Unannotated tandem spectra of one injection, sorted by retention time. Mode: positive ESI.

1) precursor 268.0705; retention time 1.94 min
m/z (Th):
85.0642 95.0487 99.0443 110.0684 154.9578 165.0890 165.1253 167.0639 167.0840 173.0946 192.0636 207.0991 208.0285 209.1137 215.1035 231.0897 231.1579 233.0719 233.1113 239.0910 251.1304 251.1722
I(rel):
77 56 69 58 58 48 58 65 52 71 56 52 50 60 48 100 48 71 54 50 52 48

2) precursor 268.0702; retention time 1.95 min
m/z (Th):
110.9743 111.0794 121.0273 125.0600 141.0904 151.0372 151.0891 161.0616 165.0861 167.0681 168.1116 183.0437 186.0369 208.1409 209.1157 218.0792 232.2178 237.0196 249.0773 249.1510 251.0878 259.0811
I(rel):
35 34 32 35 32 55 37 41 30 52 34 51 38 28 100 37 56 42 28 31 34 34

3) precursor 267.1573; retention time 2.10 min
m/z (Th):
111.0467 116.0226 121.0622 125.1006 127.1146 130.0836 136.0634 159.0829 165.0801 169.0758 175.1093 206.0416 209.1149 210.0842 218.0777 243.0499 248.1085 249.1190 255.0849 260.0375 261.0610 265.1399
I(rel):
65 53 44 53 49 56 58 47 53 72 49 60 47 86 44 72 67 100 67 47 44 70

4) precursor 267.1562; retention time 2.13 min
m/z (Th):
91.0542 95.0871 107.0875 123.0800 130.0690 132.0609 135.0839 139.1094 149.0963 158.0614 167.1091 171.1168 191.1105 192.0856 231.0636 237.1498 243.0532 247.0430 249.1604 250.0988 260.0962 267.1577
I(rel):
12 10 11 13 10 11 11 10 11 15 13 10 10 13 11 11 16 11 11 12 14 100

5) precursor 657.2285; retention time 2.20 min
m/z (Th):
108.0544 113.0163 149.0974 156.0120 177.0901 225.1469 269.1390 271.0320 272.0335 336.1445 369.1953 377.2266 381.1618 395.0909 399.1958 399.2274 404.2555 410.2323 501.3021 602.7181 603.1668 629.2985
I(rel):
7 8 9 67 7 8 10 100 21 9 7 8 7 7 8 10 9 9 8 7 8 7

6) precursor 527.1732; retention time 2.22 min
m/z (Th):
227.0999 249.1242 253.1028 265.1074 265.1350 267.1229 267.1562 269.1349 270.1389 271.0274 281.1026 281.1349 283.1505 284.1544 299.0715 329.0808 339.1380 367.1393 465.1696 467.1559 496.1577 527.1779
I(rel):
5 6 6 8 6 6 24 14 7 10 8 18 36 9 6 12 7 6 8 8 6 100

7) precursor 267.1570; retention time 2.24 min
m/z (Th):
108.0426 139.0760 141.0915 148.9908 155.0575 163.1180 173.0945 175.0670 178.0616 189.0949 191.1101 194.0887 203.0709 209.1111 230.1217 233.1113 235.0946 238.1393 249.1132 250.0950 258.1178 267.1593
I(rel):
8 12 7 8 7 8 12 7 11 7 14 8 8 13 8 11 8 8 17 8 9 100

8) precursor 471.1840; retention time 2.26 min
m/z (Th):
123.0441 147.0419 201.0399 205.0487 209.0797 225.0743 227.0538 239.1300 243.0887 245.0807 253.0880 281.1328 283.1497 284.1770 290.1545 306.1173 309.1111 419.1321 469.1705 469.2288 469.2628 471.1864
I(rel):
5 5 6 3 5 5 3 4 13 5 3 5 17 3 4 3 5 3 13 7 3 100

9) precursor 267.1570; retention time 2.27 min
m/z (Th):
97.1015 99.0427 123.0811 129.0695 133.0965 137.0608 152.0605 173.0622 173.1339 187.0764 192.1158 195.0822 203.0657 207.0170 209.1135 211.0769 231.1184 231.1428 237.0280 249.1103 251.1217 267.1597
I(rel):
7 13 11 7 6 7 7 9 6 7 8 10 6 6 8 8 6 6 6 14 12 100

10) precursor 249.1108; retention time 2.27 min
m/z (Th):
105.0669 110.0619 123.0852 127.0773 134.0368 145.0732 151.0506 153.1250 157.0872 161.0973 171.1176 174.0518 185.1172 187.0796 188.1028 189.1252 195.0551 196.0943 221.0840 231.1220 236.0855 249.1133
I(rel):
9 8 10 6 7 7 8 8 16 8 11 10 8 6 9 11 10 10 9 26 7 100

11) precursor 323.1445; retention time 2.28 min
m/z (Th):
122.1072 124.9923 161.0585 180.0905 181.1411 183.0587 183.0973 193.0818 199.0608 207.1066 239.1266 243.1234 249.1214 255.0422 259.1555 268.1324 268.2010 278.1338 304.1150 306.1393 321.1629 323.1451
I(rel):
5 6 6 5 6 5 7 6 6 5 5 7 5 6 6 5 5 5 5 6 5 100

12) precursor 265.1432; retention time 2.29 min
m/z (Th):
107.0494 133.0638 144.0578 145.0653 145.1006 147.0721 159.0785 159.1205 173.0980 175.0752 187.0777 193.1004 204.0860 205.1297 207.1052 211.1022 231.0997 231.1386 233.0723 244.0793 249.1172 265.1411
I(rel):
11 15 14 10 12 10 21 15 10 27 25 13 15 29 26 12 14 16 12 20 26 100

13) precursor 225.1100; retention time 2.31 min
m/z (Th):
79.0557 82.0673 98.0607 99.0408 107.0849 123.0793 133.0631 133.0976 143.0946 147.0776 153.0944 161.0968 167.1036 179.0986 179.1414 180.1427 184.9816 197.0620 207.0928 207.1341 209.1141 225.1118
I(rel):
7 5 5 5 7 5 5 10 5 9 5 8 14 7 6 6 5 5 5 12 5 100

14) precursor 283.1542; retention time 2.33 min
m/z (Th):
111.0819 121.0612 123.0786 141.0539 149.0845 167.0691 177.0975 189.0860 191.0682 196.0956 206.0900 217.1205 223.0978 247.1339 249.1931 251.0874 261.0737 263.1248 265.1413 281.1142 281.1372 283.1509
I(rel):
2 2 4 3 2 3 3 5 2 2 3 3 3 4 3 6 3 3 18 3 8 100

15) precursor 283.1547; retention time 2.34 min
m/z (Th):
125.0561 137.0201 138.0965 155.0680 159.1135 163.1086 165.0837 172.0218 180.1031 182.0882 183.0709 185.0981 223.0261 227.0744 229.1233 247.1826 248.1310 251.1060 265.1411 281.1159 281.1349 283.1513
I(rel):
4 3 3 3 4 3 3 2 3 5 5 3 3 3 4 3 5 5 22 7 11 100

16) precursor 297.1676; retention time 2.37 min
m/z (Th):
83.0495 95.0856 97.0420 118.0681 120.0794 126.0944 127.0372 144.0939 149.0624 152.0495 159.0678 165.0520 168.0676 184.0860 203.0712 241.1570 245.1232 279.1301 281.1810 295.1098 295.1346 297.1678
I(rel):
5 5 5 5 5 5 6 6 12 4 5 5 5 5 11 5 9 10 6 12 9 100

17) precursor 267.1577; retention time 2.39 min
m/z (Th):
86.0951 95.0814 107.0830 109.0664 125.0569 142.0479 175.1024 196.0844 207.0979 213.1176 221.1178 221.1538 225.1044 231.1220 232.1432 233.1184 237.1027 249.1111 249.1510 250.1459 265.1359 267.1555
I(rel):
2 2 2 2 2 2 2 2 2 2 2 2 2 6 2 2 2 4 6 3 5 100

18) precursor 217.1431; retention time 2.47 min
m/z (Th):
79.0541 83.0789 97.0985 107.0862 108.0341 113.0973 132.0830 135.0475 143.0410 143.1082 155.0626 178.0252 181.0902 181.1292 183.0972 184.0711 185.0842 199.1080 201.1066 205.0834 215.0585 217.1453
I(rel):
10 7 24 16 7 7 8 14 9 9 16 7 8 11 11 7 11 8 11 12 7 100

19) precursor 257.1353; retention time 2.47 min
m/z (Th):
95.0901 99.0802 102.0940 111.0799 116.0293 134.0549 141.0902 149.0949 165.0532 181.1231 187.0807 187.1537 193.1391 203.0687 206.0954 221.1191 237.1393 238.1680 239.0196 239.1627 240.1575 257.1369
I(rel):
6 5 5 13 6 11 6 5 5 6 5 5 7 6 7 6 6 7 7 10 8 100

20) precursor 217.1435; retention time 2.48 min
m/z (Th):
81.0705 83.0476 83.0857 89.0586 96.0636 97.1026 107.0837 111.0407 112.0461 125.0944 131.0016 139.1097 139.1328 142.0143 155.0717 162.0983 173.0797 195.0804 196.0854 205.0746 208.1004 217.1448
I(rel):
10 7 9 14 9 22 10 15 8 24 16 8 9 8 20 10 22 9 11 9 12 100

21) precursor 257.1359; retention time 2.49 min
m/z (Th):
81.0720 97.0676 99.0427 115.0331 119.0146 121.0728 121.1056 143.1073 151.0678 159.0830 179.1062 181.0842 193.1351 196.0710 203.0912 207.1368 211.0956 237.1078 238.1058 239.1393 247.1357 257.1348
I(rel):
7 8 8 7 7 6 8 6 10 6 7 11 8 8 9 7 7 10 13 9 7 100

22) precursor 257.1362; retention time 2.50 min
m/z (Th):
83.0443 99.0381 109.0634 125.0954 135.0682 146.1087 149.1046 151.0742 152.1094 171.0765 173.1245 177.1256 181.0847 189.0739 194.1174 209.0166 221.1226 223.0981 223.1273 231.0210 253.1062 257.1359
I(rel):
7 11 8 11 7 7 7 7 7 8 8 8 12 7 8 9 15 12 11 9 8 100

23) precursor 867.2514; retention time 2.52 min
m/z (Th):
133.1017 156.0116 157.0140 158.0062 181.0503 181.0892 232.0412 249.1123 250.1118 267.1214 281.1481 285.0208 286.0241 287.0176 288.0139 289.0209 563.2025 593.1977 605.2219 606.2212 621.1671 702.0757
I(rel):
2 41 4 3 3 3 2 30 3 9 4 100 6 43 3 3 2 3 9 5 2 2

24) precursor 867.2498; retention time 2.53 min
m/z (Th):
108.0439 127.0364 156.0105 157.0112 158.0090 211.1351 219.1042 221.1325 249.1111 250.1153 267.1236 281.1352 283.1465 285.0215 286.0243 287.0182 288.0195 288.0432 289.0138 593.1462 605.2209 606.2175
I(rel):
2 2 47 2 4 3 3 2 18 5 16 2 2 100 14 33 3 3 3 2 17 2

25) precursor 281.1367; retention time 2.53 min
m/z (Th):
86.0650 97.0628 99.0447 101.0572 134.0600 139.0413 139.0751 157.0191 157.0979 166.0737 167.1115 171.0837 177.0069 177.0857 183.1029 208.0286 240.0574 244.0983 251.0830 263.1364 265.1460 281.1375
I(rel):
4 4 9 3 4 4 4 4 4 5 4 4 3 3 10 4 4 4 4 14 7 100

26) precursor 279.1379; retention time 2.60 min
m/z (Th):
81.0687 95.0510 116.0617 123.0399 133.0621 137.0605 161.0978 171.1297 209.0950 211.0759 225.0910 232.1196 237.0852 238.0935 239.1666 249.0827 258.0782 261.1200 263.1382 267.0910 276.0912 279.1396
I(rel):
9 6 10 10 7 9 10 7 7 15 18 8 22 7 8 10 14 8 8 19 8 100

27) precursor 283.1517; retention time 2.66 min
m/z (Th):
80.0228 95.0552 101.0621 108.0420 121.0686 121.1028 123.0431 127.0749 141.0884 153.0888 156.0139 176.0912 183.0910 202.0943 225.9811 246.1174 247.1293 265.1382 266.1468 267.1791 281.1157 283.1507
I(rel):
12 10 15 9 10 9 56 11 12 9 19 10 11 11 9 9 16 44 15 28 18 100

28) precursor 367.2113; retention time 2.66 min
m/z (Th):
113.0612 130.0670 145.0922 152.0639 174.0358 181.0436 191.0905 193.0896 195.1046 211.0906 258.0890 331.0847 333.2112 349.1615 349.1985 351.1801 351.2191 353.1417 359.0596 365.1646 365.1956 367.2086
I(rel):
9 8 6 7 6 6 6 7 7 6 11 7 8 10 19 7 12 6 8 20 30 100

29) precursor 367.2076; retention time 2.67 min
m/z (Th):
99.0506 139.0855 149.0463 180.1296 181.0489 185.1115 185.9910 191.0813 205.0633 209.1529 236.1444 283.8140 293.1018 337.1911 349.1687 349.1950 349.2665 351.2151 364.1382 365.1632 365.1913 367.2102
I(rel):
6 5 5 5 6 7 5 5 6 5 6 6 7 5 8 8 5 7 5 23 17 100

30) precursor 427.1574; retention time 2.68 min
m/z (Th):
125.0013 125.0949 129.0699 165.1263 185.1128 209.1126 225.0850 253.1322 258.0815 265.1363 267.1565 275.0873 313.1668 320.1875 325.1269 337.1263 407.1943 409.1653 415.1195 425.1760 425.2070 427.1587
I(rel):
11 13 9 12 15 9 10 12 9 41 18 11 11 10 15 11 9 12 10 24 27 100

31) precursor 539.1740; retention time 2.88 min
m/z (Th):
121.0333 151.0364 199.1147 209.0794 265.1394 267.1504 281.1303 283.0944 295.1535 297.1275 297.1658 309.1680 314.2014 321.1357 329.0844 351.1414 395.1366 403.1992 477.1700 478.1588 537.2504 539.1761
I(rel):
5 6 5 6 15 7 5 6 5 9 6 8 5 6 14 7 7 5 9 7 8 100

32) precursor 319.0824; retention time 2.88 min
m/z (Th):
102.0628 123.0425 137.0592 147.0431 165.0176 165.0529 167.0321 168.0391 177.1366 179.0310 181.0242 198.0490 242.0970 245.1109 245.1405 291.0822 301.1924 306.1000 317.1098 317.1375 317.1834 319.0782
I(rel):
8 16 20 35 14 25 100 20 12 14 9 9 10 12 9 8 14 9 11 21 11 28

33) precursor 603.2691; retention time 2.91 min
m/z (Th):
167.0705 173.0566 181.0487 190.0631 205.0853 209.0460 217.0860 227.0591 235.0962 245.0696 246.0735 263.0793 264.0825 265.1064 330.1109 371.1472 401.1558 415.1641 416.1680 417.1671 419.1579 433.1754
I(rel):
6 4 7 3 14 6 4 17 4 32 4 21 3 16 3 3 4 100 23 4 3 3

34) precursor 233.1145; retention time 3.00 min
m/z (Th):
95.0482 99.0804 101.0606 106.0941 107.0843 118.0585 125.0973 147.0911 161.0975 173.0605 177.0279 186.0927 189.1306 194.1564 199.0709 203.0717 205.1179 211.1020 213.0918 221.0905 229.1174 233.1162
I(rel):
8 21 8 12 12 7 12 8 8 10 11 8 8 8 8 18 9 9 14 11 9 100

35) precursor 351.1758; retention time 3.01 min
m/z (Th):
99.0753 105.0707 125.0688 133.1052 159.0993 179.0857 192.0658 210.1177 232.0988 247.0906 248.0805 248.1711 251.1198 268.0897 290.1746 297.1824 307.2288 319.0967 333.1778 334.2066 349.1636 351.1766
I(rel):
6 4 4 4 5 5 6 4 4 4 6 4 5 5 8 4 4 5 7 5 22 100

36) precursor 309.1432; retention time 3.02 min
m/z (Th):
99.0395 99.0843 121.0395 123.0455 125.0584 136.0838 140.1171 153.0885 163.1113 175.1050 179.1032 191.1048 197.1245 207.1071 209.1096 213.0769 265.1485 273.1212 291.1346 292.1318 293.1764 307.1526
I(rel):
6 14 16 7 14 7 6 12 8 6 8 6 6 6 8 6 6 9 100 14 11 87

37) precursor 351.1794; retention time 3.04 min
m/z (Th):
125.0633 141.0899 146.1042 179.0663 180.0717 180.0946 191.0009 205.0771 223.1327 234.1568 249.1074 256.1169 259.0941 281.2189 290.1672 293.1168 293.1762 333.1653 333.2039 349.1702 349.1929 351.1793
I(rel):
3 3 3 2 5 3 3 2 3 3 2 2 3 3 3 2 3 9 3 15 11 100

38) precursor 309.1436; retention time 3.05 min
m/z (Th):
121.0384 123.0801 165.0845 167.0671 167.1110 183.1045 203.0971 209.1121 213.1080 227.1475 231.1393 233.1562 247.1255 273.1229 289.1412 289.1812 290.1419 291.1357 292.1376 293.1706 307.1527 309.1457
I(rel):
4 3 3 3 4 3 3 4 3 3 4 3 3 7 3 4 3 100 13 4 44 86

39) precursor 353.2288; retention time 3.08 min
m/z (Th):
132.9872 149.0993 156.0602 183.0963 189.0554 191.1071 193.1128 211.0899 235.0930 237.1186 259.1685 277.1395 285.0266 305.1176 317.1782 333.1675 333.1932 334.1978 335.2206 351.1794 351.2099 353.2309
I(rel):
4 4 4 5 5 3 3 4 4 5 5 4 4 3 5 8 4 6 7 74 43 100

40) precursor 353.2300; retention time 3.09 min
m/z (Th):
111.0790 123.0788 156.0093 163.1089 168.0605 180.0138 200.0551 203.0254 207.1364 258.0851 267.0855 277.1381 287.1490 299.1878 315.2007 317.2010 333.2002 335.1164 335.1793 351.1130 351.1784 353.2296
I(rel):
6 5 7 4 4 4 9 4 4 4 4 5 5 5 5 4 6 4 4 4 85 100

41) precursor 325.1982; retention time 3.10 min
m/z (Th):
109.1007 137.0591 150.0958 154.0908 163.0689 163.1111 175.1107 181.0495 182.0504 200.0454 200.1274 215.1166 241.1202 243.1569 249.1554 273.1852 283.0481 301.0793 307.2324 323.1461 323.1842 325.1991
I(rel):
4 6 3 4 3 3 5 18 4 3 5 3 4 3 3 3 6 7 4 5 9 100

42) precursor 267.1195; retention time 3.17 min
m/z (Th):
123.1200 143.0528 145.1163 147.0744 147.1228 155.1132 162.0597 177.1233 177.9856 183.0941 188.0434 192.0806 212.1119 215.1397 247.0813 249.1091 249.1466 249.1779 251.1286 251.1697 265.1451 267.1190
I(rel):
8 7 8 6 6 6 6 7 7 7 7 7 8 7 14 7 7 9 10 7 11 100

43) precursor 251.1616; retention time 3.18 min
m/z (Th):
81.0691 97.0342 99.0793 117.0677 125.0963 150.0444 158.8037 163.0742 164.0772 166.1327 171.0736 180.0738 187.1468 188.0753 194.0749 203.0700 218.0691 220.1247 230.0418 231.0694 249.1420 251.1629
I(rel):
3 3 6 3 3 4 4 3 3 3 3 3 3 4 4 3 4 4 3 4 4 100

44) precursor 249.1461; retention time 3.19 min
m/z (Th):
105.0669 107.0487 110.0336 123.0472 133.0720 151.0683 152.0801 158.0591 171.1070 176.1485 177.0668 177.0965 184.0724 190.1116 190.1351 203.1039 208.0961 208.1309 213.1055 218.0935 237.1050 249.1444
I(rel):
2 2 2 2 2 4 2 2 3 2 3 2 2 2 2 2 2 2 2 2 2 100

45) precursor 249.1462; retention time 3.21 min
m/z (Th):
83.0844 99.0799 102.0617 107.0739 111.0810 114.0288 128.0751 133.0698 150.0794 157.0663 165.0850 169.0688 189.1121 190.0624 193.0737 202.1428 203.1429 207.9641 219.0606 221.0918 232.1183 249.1453
I(rel):
7 4 3 4 4 4 3 4 3 5 6 6 7 4 4 4 5 4 4 4 6 100

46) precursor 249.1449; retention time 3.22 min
m/z (Th):
87.0446 93.0698 101.0459 123.0903 124.0786 128.0625 135.1161 137.0790 149.0798 166.0696 171.1170 175.0322 185.0916 195.1137 205.0044 216.0651 220.0946 221.0746 231.1737 233.1203 246.1322 249.1444
I(rel):
5 10 6 7 6 5 5 7 6 8 6 6 9 9 6 6 8 8 12 6 6 100

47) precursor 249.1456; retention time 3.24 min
m/z (Th):
99.0430 117.0202 119.0855 125.0145 137.0555 137.0936 147.1116 151.0499 155.0596 158.0568 159.0633 160.0527 168.0792 175.1542 182.0520 190.1073 203.1083 206.1107 233.2763 236.1072 241.1076 249.1467
I(rel):
3 5 3 3 3 3 3 4 4 3 3 3 3 3 3 4 3 6 4 5 3 100

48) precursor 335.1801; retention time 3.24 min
m/z (Th):
109.1012 132.0830 135.0828 143.1030 147.9937 163.0768 170.0851 181.0522 204.0644 209.1553 231.1375 251.1812 256.1143 271.1698 278.0978 283.1794 311.0588 317.1691 321.0966 333.1361 333.1665 335.1814
I(rel):
4 3 3 3 4 7 5 3 4 3 3 3 3 5 3 4 3 3 5 4 8 100

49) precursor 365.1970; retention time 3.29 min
m/z (Th):
99.0428 113.0997 133.0659 157.0849 197.0712 213.0555 231.1267 247.0997 249.0641 251.1238 265.1422 280.1731 289.0696 307.1967 312.1479 331.1892 347.1701 347.2223 349.1987 363.1807 363.2158 365.1931
I(rel):
6 4 4 4 4 5 5 5 4 6 4 4 4 4 4 4 11 5 20 21 15 100

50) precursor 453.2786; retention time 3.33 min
m/z (Th):
111.0523 144.1160 145.0465 193.0919 221.0977 228.1594 242.1698 245.1369 247.1058 249.1440 261.0941 265.1358 314.1120 326.1358 335.1147 375.1506 385.1715 434.2032 437.2650 451.2327 451.2618 453.2799
I(rel):
4 4 4 4 5 5 4 4 6 23 4 4 4 4 5 4 4 7 4 49 59 100

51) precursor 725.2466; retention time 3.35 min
m/z (Th):
125.0961 167.0731 181.0486 184.0802 245.1369 315.0778 343.1002 367.1710 367.2074 381.2219 387.2377 391.1802 405.1847 405.2604 461.1635 497.1572 500.6848 515.1884 706.3118 722.4196 723.7440 725.2427
I(rel):
8 10 31 11 18 6 8 7 8 9 12 9 8 9 8 6 7 7 7 10 7 100

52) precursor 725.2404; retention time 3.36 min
m/z (Th):
107.0833 151.0359 181.0513 211.0754 217.1430 283.0780 296.1219 332.1143 349.1610 351.2325 363.1885 379.1562 383.1447 384.1540 387.2281 393.2198 425.2573 490.1407 565.7173 695.3514 723.2289 725.2418
I(rel):
6 8 19 7 7 6 7 6 6 6 7 6 6 6 9 12 6 8 8 6 6 100

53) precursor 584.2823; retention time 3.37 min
m/z (Th):
124.9974 178.0918 181.0467 184.0722 185.0797 191.0691 225.0756 277.0836 343.0990 360.2314 373.1204 379.1389 383.1600 421.1816 441.2509 486.1718 558.0285 567.2654 581.2937 581.3599 582.2908 584.2828
I(rel):
5 5 15 100 12 6 8 5 5 5 6 6 5 5 5 7 7 5 11 26 5 80

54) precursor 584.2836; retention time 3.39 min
m/z (Th):
86.0968 125.0010 163.0737 181.0465 182.0510 184.0730 185.0773 237.1175 249.1437 317.0739 361.1559 381.1909 383.1778 431.2074 564.3006 567.2962 581.2929 581.3646 582.2183 582.2598 582.3557 584.2848
I(rel):
6 10 6 26 6 100 9 5 4 8 5 6 9 5 5 6 12 26 7 6 10 92

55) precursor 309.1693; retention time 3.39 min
m/z (Th):
81.0728 127.0739 133.1021 137.0624 165.0910 179.1076 181.0601 195.1376 235.1112 247.1778 262.0830 271.0887 275.1634 275.1998 289.1620 291.1491 291.1790 292.2049 293.2074 307.1576 307.1854 309.1665
I(rel):
5 5 5 4 6 4 6 5 5 6 4 4 4 7 5 5 11 4 8 9 9 100

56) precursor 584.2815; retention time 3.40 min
m/z (Th):
86.0946 124.9990 181.0457 184.0732 187.0342 201.0466 201.0968 264.0981 325.1278 349.1922 373.1200 381.2413 504.2625 558.0103 565.2901 581.3159 581.3588 582.2089 582.2424 582.3080 582.3700 584.2850
I(rel):
8 4 11 100 5 6 4 5 5 6 5 5 5 5 5 12 21 7 10 12 7 75

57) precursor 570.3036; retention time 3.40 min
m/z (Th):
95.0851 99.0440 175.1164 179.0614 181.0524 184.0733 207.0708 227.1624 251.1333 276.0955 325.1531 335.1752 347.1779 351.1436 361.0729 532.2690 533.3018 549.3091 552.3175 567.3219 568.3209 570.3068
I(rel):
5 5 4 4 5 100 5 4 4 3 4 5 5 4 4 4 5 4 4 21 15 78

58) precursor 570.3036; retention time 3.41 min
m/z (Th):
111.0867 124.9987 137.0601 181.0492 182.0546 183.1002 184.0730 185.0729 199.0555 201.1165 263.1243 267.1539 321.2180 339.0777 341.1494 351.2129 454.0404 533.2839 567.3113 568.2770 568.3190 570.3029
I(rel):
3 4 2 3 3 3 100 6 3 3 3 2 3 3 3 3 3 3 12 8 11 56

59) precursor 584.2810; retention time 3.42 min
m/z (Th):
123.0812 167.0710 181.0458 184.0715 185.0615 193.0871 211.0921 225.0750 227.1305 233.0775 276.1047 281.1338 311.1453 381.1469 486.7961 581.2817 581.3531 581.8456 582.2386 582.3505 582.3767 584.2855
I(rel):
13 22 9 100 12 12 12 10 12 9 9 10 15 11 10 22 28 9 12 11 14 79

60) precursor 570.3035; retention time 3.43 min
m/z (Th):
139.0760 144.1108 181.0513 184.0729 185.0786 207.1006 225.0827 267.1256 305.1329 316.1055 323.1842 359.1511 365.1953 373.2076 387.1500 410.1754 567.2727 567.3133 568.1830 568.2439 568.3116 570.3040
I(rel):
3 3 3 84 7 3 3 3 3 4 4 9 3 3 4 3 5 16 3 3 16 100

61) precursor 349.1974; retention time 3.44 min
m/z (Th):
126.1028 143.0830 143.1008 153.0920 171.1167 183.1047 191.0920 193.1005 197.1053 206.1199 207.0929 209.1217 254.1112 263.1015 295.1547 313.1575 314.1615 315.1562 347.1530 347.1882 347.2691 349.1964
I(rel):
6 5 5 5 7 5 5 6 5 5 6 4 5 5 9 11 4 5 9 13 6 100

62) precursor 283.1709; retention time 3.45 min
m/z (Th):
85.0629 107.0492 114.0520 122.9146 123.0860 133.0152 133.0559 147.0830 148.0470 151.1126 153.1432 163.1112 172.1366 187.0234 189.1289 198.0950 237.0661 249.1788 260.1042 265.1410 273.0980 283.1690
I(rel):
6 100 6 6 6 7 6 8 7 5 6 6 6 5 11 6 6 6 6 10 6 38

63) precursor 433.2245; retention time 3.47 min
m/z (Th):
107.0481 121.0635 131.0482 133.0665 149.0600 157.0635 171.1037 173.0593 187.1141 189.1323 239.0896 245.1349 305.1516 307.1675 308.1716 349.1794 361.1755 379.1903 413.2239 417.2467 431.1925 431.2423
I(rel):
48 15 42 21 15 12 14 18 19 13 24 18 17 100 19 25 26 13 13 12 13 13
